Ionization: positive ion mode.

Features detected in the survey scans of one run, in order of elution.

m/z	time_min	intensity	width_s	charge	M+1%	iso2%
957.947	2.71	1.2e4	2	1	15	-
957.695	2.71	1.0e4	2	2	102	-
766.162	2.71	9.7e3	2	-	-	-
630.501	2.71	7.6e3	2	-	-	-
767.156	2.71	7.1e3	2	-	-	-
958.445	2.71	6.4e3	2	-	-	-
638.968	2.71	5.2e3	3	3	65	-
638.810	2.71	5.0e3	2	3	98	-
873.428	2.71	4.9e3	2	-	-	-
763.765	2.71	4.8e3	2	-	-	-
783.380	2.71	4.8e3	2	-	-	-
915.448	2.71	4.7e3	2	-	-	-
830.801	2.71	4.7e3	3	-	-	-
953.949	2.71	4.4e3	2	2	73	-
793.175	2.71	4.3e3	2	-	-	-
218.974	2.71	4.0e3	10	-	-	-
957.451	2.71	3.9e3	2	-	-	-
953.711	2.71	3.8e3	2	2	108	-
684.365	2.71	6.2e3	3	-	-	-
774.150	2.71	6.2e3	3	-	-	-
763.563	2.71	5.2e3	2	-	-	-
763.365	2.71	4.9e3	3	-	-	-
793.593	2.71	4.6e3	2	-	-	-
684.762	2.71	4.3e3	3	-	-	-
570.799	2.71	4.2e3	2	-	-	-
755.368	2.71	4.0e3	3	-	-	-
684.353	2.72	6.4e3	2	-	-	-
684.562	2.72	5.9e3	3	-	-	-
570.641	2.72	5.9e3	2	-	-	-
749.374	2.72	4.4e3	2	-	-	-
583.698	2.72	3.8e3	2	-	-	-
682.013	2.72	3.8e3	2	-	-	-
512.009	2.72	3.8e3	2	-	-	-
736.168	2.73	1.4e4	3	-	-	-
736.368	2.73	1.1e4	2	-	-	-
516.306	2.73	8.8e3	3	2	60	-
919.953	2.73	7.4e3	3	-	-	-
736.561	2.73	6.4e3	2	-	-	-
919.706	2.73	5.6e3	2	1	34	-
919.693	2.73	6.2e3	3	1	30	-
